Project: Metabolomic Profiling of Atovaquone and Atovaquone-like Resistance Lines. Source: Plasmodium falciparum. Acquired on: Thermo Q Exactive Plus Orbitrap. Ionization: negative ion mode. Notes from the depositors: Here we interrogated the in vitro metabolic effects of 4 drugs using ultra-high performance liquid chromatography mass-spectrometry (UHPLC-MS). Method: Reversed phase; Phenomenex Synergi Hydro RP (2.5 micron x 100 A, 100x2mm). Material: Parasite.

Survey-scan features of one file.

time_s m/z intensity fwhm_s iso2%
1237 493.365 5.6e4 9 -
1237 411.360 5.4e4 27 -
1237 419.292 1.6e5 28 -
1237 279.164 8.7e4 6 -
1238 365.281 2.0e5 7 -
1238 335.271 5.7e4 7 -
1238 373.263 4.6e4 14 -
1238 451.355 1.0e5 8 -
1238 498.428 9.4e4 25 -
1238 466.365 6.0e4 7 -
1238 483.417 4.8e4 8 -
1240 441.334 2.0e5 10 -
1240 376.323 1.7e5 7 -
1240 431.341 1.5e5 8 30
1240 373.308 4.5e4 11 -
1240 293.187 2.2e5 6 -
1240 485.279 8.7e4 6 35
1242 359.256 2.3e5 7 -
1242 353.201 1.6e5 6 -
1242 400.363 5.9e4 22 -
1243 413.375 2.7e5 11 -
1243 258.207 1.9e5 7 -
1243 519.399 8.6e4 7 -
1243 416.358 1.3e5 8 21
1243 392.245 6.6e4 6 -
1244 364.233 7.3e4 7 -
1244 391.309 6.2e4 9 -
1245 542.454 1.2e5 32 -
1245 334.239 1.3e5 7 -
1245 510.428 5.9e4 13 -
1245 326.270 5.9e4 11 -
1246 390.248 2.1e5 6 -
1246 428.313 1.3e5 9 -
1246 467.349 1.3e5 28 -
1246 350.234 1.1e5 7 -
1246 407.328 1.0e5 26 -
1246 443.305 5.8e4 14 -
1246 389.252 9.5e4 6 -
1248 475.262 2.2e5 6 -
1248 421.380 2.0e5 15 -
1248 429.334 1.8e5 12 -
1248 477.316 1.3e5 6 -
1248 336.219 1.3e5 6 -
1248 342.265 9.3e4 8 -
1248 397.227 9.1e4 6 -
1248 476.320 6.7e4 6 -
1248 398.291 6.6e4 47 -
1248 517.459 6.2e4 13 -
1248 403.333 4.7e4 8 -
1248 378.338 1.7e5 7 -
1248 414.315 1.3e5 7 -
1248 424.344 5.6e4 9 -
1248 338.271 5.1e4 15 -
1248 269.224 5.1e4 6 -
1248 416.312 4.4e4 7 -
1249 702.599 1.8e5 7 9
1249 701.603 9.1e4 7 -
1249 380.281 5.8e4 16 -
1250 658.592 8.4e4 7 -
1250 347.234 5.8e4 7 -
1250 421.227 5.2e4 5 -
1250 324.255 4.4e4 7 -
1251 376.263 1.1e5 6 30
1251 554.527 1.0e5 7 -
1251 483.381 9.6e4 8 -
1251 369.313 4.4e4 17 -
1252 262.181 8.3e4 6 -
1252 265.181 7.2e4 6 -
1253 368.329 9.9e4 7 -
1253 397.380 2.4e5 9 -
1253 471.381 2.3e5 9 -
1253 354.265 2.0e5 11 -
1253 447.336 1.4e5 9 28
1253 404.305 1.3e5 6 -
1253 429.370 1.3e5 12 -
1253 395.365 1.1e5 9 -
1253 529.332 8.5e4 8 -
1253 460.376 7.4e4 9 -
1253 499.376 6.7e4 8 -
1253 433.320 5.6e4 10 -
1253 487.412 4.7e4 9 -
1253 297.255 4.4e4 7 -
1254 433.308 1.2e5 14 -
1254 344.280 9.2e4 7 -
1255 399.359 2.3e5 22 -
1256 291.197 7.1e4 6 -
1256 512.443 2.7e5 15 -
1256 401.303 1.1e5 18 -
1256 382.260 4.7e4 7 -
1257 330.229 2.4e5 6 -
1257 320.200 1.8e5 5 36
1257 372.276 1.4e5 6 -
1257 269.212 1.3e5 6 19
1257 511.375 6.9e4 6 -
1257 569.454 5.9e4 4 -
1257 313.239 5.7e4 7 -
1257 341.281 5.5e4 28 -
1257 377.258 4.8e4 17 -
1258 610.590 1.2e5 12 -
1258 476.363 6.6e4 5 -
